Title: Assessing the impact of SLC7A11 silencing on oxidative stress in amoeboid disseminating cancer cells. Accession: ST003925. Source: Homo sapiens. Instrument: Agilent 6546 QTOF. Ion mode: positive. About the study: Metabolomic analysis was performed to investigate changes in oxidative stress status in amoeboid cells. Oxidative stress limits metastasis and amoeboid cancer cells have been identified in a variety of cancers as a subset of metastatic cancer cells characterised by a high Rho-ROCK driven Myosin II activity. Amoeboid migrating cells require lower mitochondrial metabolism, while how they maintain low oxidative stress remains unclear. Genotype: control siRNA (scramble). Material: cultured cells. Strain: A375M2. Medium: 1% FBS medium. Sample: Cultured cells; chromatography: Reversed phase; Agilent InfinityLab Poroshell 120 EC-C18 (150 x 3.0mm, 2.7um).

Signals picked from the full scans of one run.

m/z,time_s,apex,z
525.285,913,3.1e3,-
390.895,913,2.6e3,-
339.176,914,6.1e3,-
176.979,915,3.0e3,-
335.181,915,3.0e3,-
282.904,916,4.1e3,-
588.823,916,4.0e3,-
569.359,916,3.9e3,-
660.787,916,3.2e3,-
279.958,916,2.8e3,-
299.160,916,2.6e3,-
372.864,917,2.9e3,-
410.821,917,2.6e3,-
342.837,918,3.1e3,-
572.863,918,2.7e3,-
566.845,919,3.4e3,-
416.835,920,4.0e3,-
224.905,922,5.1e3,-
288.288,922,4.1e3,-
402.356,923,6.1e3,-
140.001,923,4.1e3,-
349.271,923,3.2e3,-
320.293,924,3.8e3,-
610.797,924,3.7e3,-
423.229,924,2.7e3,-
531.411,925,4.1e3,-
320.853,925,4.0e3,-
648.745,925,2.7e3,-
295.186,925,2.6e3,-
751.515,926,3.5e3,-
227.124,927,6.9e3,-
505.338,927,4.4e3,-
346.309,927,4.2e3,-
682.763,927,3.6e3,-
357.145,927,3.1e3,-
291.052,927,2.9e3,-
335.102,927,2.7e3,-
263.235,928,7.4e3,1
279.091,928,5.4e3,-
440.859,928,5.4e3,-
297.070,928,5.0e3,-
229.140,928,3.4e3,-
504.338,928,3.0e3,-
158.153,928,2.9e3,-
362.239,929,3.4e3,-
200.900,929,2.7e3,-
443.231,930,6.0e3,1
321.205,930,4.9e3,-
555.392,930,4.1e3,-
318.277,930,3.7e3,-
310.890,930,3.1e3,-
242.283,931,5.3e3,-
614.777,932,2.7e3,-
354.335,933,5.3e3,-
443.334,934,3.7e3,-
288.909,934,3.3e3,-
503.315,935,4.2e3,-
518.315,935,3.4e3,-
546.793,935,3.2e3,-
379.207,935,2.8e3,-
676.738,935,2.6e3,-
418.878,936,6.6e3,-
475.389,937,6.1e3,-
353.228,937,4.0e3,-
627.648,937,3.5e3,-
207.173,937,2.6e3,-
310.890,937,2.6e3,-
462.840,939,4.8e3,-
393.208,939,3.8e3,-
331.208,939,3.0e3,-
654.760,939,2.9e3,-
194.153,939,2.8e3,-
761.581,939,2.6e3,-
431.260,940,6.0e3,-
349.194,940,3.2e3,-
229.096,940,3.2e3,-
418.865,941,3.8e3,-
707.487,941,3.4e3,-
367.150,942,6.3e3,-
406.201,942,4.1e3,-
304.873,942,2.7e3,-
362.242,942,2.7e3,-
242.925,942,2.6e3,-
632.793,943,3.2e3,-
704.749,943,3.0e3,-
752.515,943,2.8e3,-
253.140,944,5.0e3,-
613.336,944,3.5e3,-
122.096,945,2.6e3,-
525.286,946,3.2e3,-
751.515,946,3.0e3,-
481.261,946,2.9e3,-
295.090,947,6.9e3,-
638.804,947,2.8e3,-
289.073,948,3.4e3,-
338.341,948,2.7e3,-
348.849,949,5.2e3,-
437.233,949,5.0e3,-
356.351,949,3.8e3,-
276.267,949,3.4e3,-
782.569,949,3.3e3,1
708.488,949,2.9e3,-
751.509,950,3.7e3,1
399.306,951,3.5e3,-
320.203,951,2.7e3,-
355.243,952,3.5e3,-
590.456,952,3.4e3,-
676.760,952,3.3e3,-
275.235,953,5.2e3,-
357.381,953,4.3e3,-
280.862,953,4.1e3,-
143.996,953,3.4e3,-
266.926,953,3.4e3,-
396.899,953,3.2e3,-
539.397,953,3.1e3,-
340.388,953,3.1e3,-
435.232,953,2.9e3,-
472.793,953,2.9e3,-
391.206,954,4.7e3,-
682.767,954,3.1e3,-
760.593,954,2.9e3,-
365.228,954,2.7e3,-
225.195,955,6.1e3,-
118.086,955,5.2e3,-
330.278,955,4.9e3,-
394.853,955,4.4e3,-
346.309,955,4.2e3,-
554.366,955,4.0e3,-
415.408,955,3.2e3,-
707.500,955,2.8e3,-
440.846,955,2.7e3,-
349.196,956,4.0e3,-
247.177,956,3.9e3,-
220.205,956,3.6e3,-
277.140,956,3.4e3,-
348.323,956,3.2e3,-
333.165,956,2.9e3,-
531.383,956,2.6e3,-
419.085,957,5.0e3,-
462.841,957,4.7e3,-
393.216,957,3.4e3,-
702.533,957,3.3e3,-
313.311,957,2.7e3,-
588.826,957,2.6e3,-
539.391,958,4.3e3,-
590.452,959,4.8e3,1
180.135,959,4.6e3,-
355.282,959,3.4e3,-
294.239,959,3.1e3,-
242.103,959,3.1e3,-
310.890,959,2.7e3,-
172.168,960,3.6e3,-
487.361,960,3.1e3,-
761.588,960,2.9e3,-
575.411,960,2.8e3,-
416.840,960,2.6e3,-
342.371,961,6.4e3,-
273.144,961,4.8e3,-
698.734,961,2.7e3,-
363.296,962,5.4e3,-
522.357,963,3.5e3,-
251.125,963,2.8e3,-
707.487,964,5.7e3,-
342.390,964,4.5e3,-
339.288,964,4.2e3,-
525.296,964,3.5e3,1
354.866,965,3.6e3,-
126.054,965,2.9e3,-
305.170,966,5.0e3,-
210.124,966,3.9e3,-
319.186,966,2.9e3,-
569.379,967,3.4e3,-
524.310,967,3.1e3,-
531.383,967,2.6e3,-
440.859,968,5.2e3,-
481.263,968,4.1e3,-
525.287,968,3.8e3,-
708.494,968,3.5e3,-
242.283,968,3.4e3,-
289.251,968,2.8e3,-
162.950,969,3.1e3,-
335.181,970,4.5e3,-
434.852,970,4.0e3,-
568.258,970,2.8e3,-
545.337,970,2.6e3,-
311.324,972,3.1e3,-
407.200,972,2.6e3,-
760.587,973,5.2e3,-
263.161,973,4.6e3,-
413.334,973,4.1e3,-
475.286,974,3.2e3,-
407.206,974,2.6e3,-
365.191,975,3.4e3,-
654.765,975,3.0e3,-
658.510,975,3.0e3,-
570.377,975,2.7e3,-
108.080,975,2.6e3,-
320.852,976,3.6e3,-
708.496,976,2.8e3,-
407.221,976,2.7e3,-
121.977,977,5.0e3,-
786.602,977,3.2e3,-
487.362,977,3.0e3,-
342.372,978,7.4e3,1
293.135,978,6.3e3,-
396.896,978,3.8e3,-
588.825,978,3.1e3,-
255.944,978,3.0e3,-
808.585,979,3.3e3,-
658.506,980,6.4e3,-
922.007,980,2.7e3,-
348.324,981,4.6e3,-
401.285,981,4.0e3,-
320.293,981,3.9e3,-
632.789,981,3.1e3,-
313.178,981,2.9e3,-
329.315,982,7.3e3,1
229.096,982,3.0e3,-
218.910,982,2.8e3,-
545.338,983,5.1e3,1
268.263,983,4.1e3,-
355.148,983,2.7e3,-
374.162,984,5.4e3,-
415.406,984,4.1e3,1
407.139,984,3.0e3,-
396.898,984,2.9e3,-
333.136,985,5.2e3,-
760.581,985,5.0e3,-
346.308,985,4.9e3,-
532.440,985,4.2e3,-
537.097,985,4.0e3,-
242.128,985,3.9e3,-
475.125,985,3.9e3,-
259.063,985,3.6e3,-
531.080,985,3.4e3,-
509.099,985,3.3e3,-
532.421,985,3.3e3,-
358.186,985,3.1e3,-
235.168,985,2.8e3,-
316.320,985,2.7e3,-
809.579,985,2.7e3,-
317.171,985,2.6e3,-
258.278,986,6.1e3,-
313.319,986,4.8e3,-
401.124,986,3.9e3,-
300.191,986,3.0e3,-
280.654,986,2.7e3,-
437.234,988,5.0e3,-
532.306,988,2.7e3,-
311.324,988,2.7e3,-
569.382,989,3.9e3,-
664.463,989,3.5e3,-
450.811,989,3.3e3,-
214.927,990,5.6e3,-
204.039,990,3.3e3,-
808.587,990,2.9e3,-
394.854,991,3.8e3,-
569.310,991,3.0e3,-
570.379,991,2.9e3,-
594.842,991,2.7e3,-
515.410,992,3.8e3,-
288.909,992,2.9e3,-
782.562,993,4.8e3,-
215.124,993,2.8e3,-
303.266,994,3.1e3,-
348.854,994,2.9e3,-
434.843,995,5.9e3,-
620.439,995,5.1e3,-
288.920,995,4.4e3,-
561.359,995,3.4e3,-
419.237,996,4.4e3,-
273.145,996,4.1e3,-
447.290,996,3.3e3,-
476.325,996,2.9e3,-
419.240,997,3.6e3,-
783.565,997,3.4e3,-
395.166,998,3.0e3,-
429.317,998,2.9e3,-
552.811,998,2.8e3,-
614.480,999,4.8e3,-
280.863,999,4.3e3,-
351.212,999,4.3e3,-
445.311,999,3.7e3,-
525.286,1000,3.6e3,-
556.397,1000,3.5e3,-
481.268,1000,2.9e3,-
278.254,1002,6.5e3,-
100.075,1002,5.2e3,-
273.224,1002,4.4e3,-
309.167,1002,3.8e3,-
363.213,1002,3.3e3,-
318.277,1002,2.8e3,-
576.411,1003,3.6e3,-
922.005,1003,2.7e3,-
348.325,1004,5.7e3,-
390.882,1004,5.1e3,-
293.207,1004,4.2e3,-
787.602,1004,3.3e3,-
367.151,1004,2.7e3,-
407.238,1005,3.0e3,-
552.810,1005,3.0e3,-
235.130,1005,2.9e3,-
221.189,1005,2.6e3,-
117.930,1006,2.7e3,-
245.077,1007,4.6e3,-
295.165,1007,3.9e3,-
443.295,1007,3.5e3,-
256.263,1008,6.4e3,-
286.273,1008,6.3e3,-
484.823,1008,4.4e3,-
808.569,1008,3.2e3,-
575.429,1008,3.1e3,-
323.181,1008,2.8e3,-
348.988,1009,7.4e3,-
321.205,1009,6.0e3,-
419.085,1009,5.4e3,1
570.455,1009,5.0e3,1
349.196,1009,4.1e3,-
1083.784,1009,3.1e3,1
346.309,1010,7.3e3,-
228.268,1010,5.2e3,-
111.043,1010,4.9e3,-
399.270,1010,3.8e3,-
409.236,1010,3.2e3,-
575.076,1010,3.0e3,-
191.106,1011,6.7e3,-
525.096,1011,5.2e3,-
525.372,1011,5.0e3,-
371.120,1011,4.9e3,-
440.860,1011,4.8e3,-
417.118,1011,4.4e3,-
531.109,1011,4.0e3,-
374.179,1011,3.6e3,-
352.981,1011,3.3e3,-
181.048,1011,3.3e3,-
275.058,1011,3.2e3,-
277.102,1011,3.1e3,-
405.224,1011,2.9e3,-
349.155,1011,2.8e3,-
423.135,1012,7.1e3,-
553.092,1012,5.6e3,-
228.266,1012,5.3e3,-
547.075,1012,4.5e3,-
676.449,1012,3.7e3,-
571.370,1012,3.6e3,-
613.334,1012,3.1e3,-
569.059,1012,2.7e3,-
576.414,1013,5.4e3,-
367.207,1013,3.4e3,-
809.580,1013,2.7e3,-
277.090,1013,2.6e3,-
570.455,1014,5.4e3,-
621.415,1014,3.9e3,1
291.267,1014,3.3e3,-
114.091,1014,2.9e3,-
319.186,1015,4.5e3,-
338.259,1015,3.5e3,-
295.150,1015,3.1e3,-
677.456,1015,2.9e3,-
270.278,1016,6.6e3,-
450.811,1016,2.8e3,-
539.401,1017,7.1e3,1
547.354,1017,4.5e3,-
619.437,1018,5.7e3,-
532.439,1018,4.8e3,1
303.119,1018,3.4e3,-
317.133,1018,3.1e3,-
303.267,1018,2.9e3,-
421.217,1018,2.8e3,-
317.136,1019,3.9e3,-
440.849,1019,2.8e3,-
209.153,1020,6.1e3,-
231.134,1020,4.9e3,-
401.285,1020,4.1e3,-
591.456,1020,3.2e3,-
298.869,1021,3.6e3,-
128.019,1021,2.7e3,-
787.592,1021,2.6e3,-
526.429,1022,5.5e3,-
381.284,1022,2.8e3,-
273.109,1023,3.7e3,-
524.384,1023,3.1e3,-
303.234,1023,2.8e3,-
338.261,1024,4.6e3,-
532.388,1025,7.2e3,-
786.605,1025,4.2e3,-
291.267,1025,2.7e3,-
443.297,1026,2.8e3,-
288.921,1027,4.8e3,-
335.177,1027,3.6e3,-
547.360,1027,3.0e3,-
577.463,1027,3.0e3,-
525.375,1028,3.1e3,-
291.155,1028,3.0e3,-
379.243,1028,2.6e3,-
355.243,1029,3.8e3,-
277.139,1029,2.9e3,-
179.105,1031,4.5e3,-
399.270,1031,3.8e3,-
620.796,1031,2.8e3,-
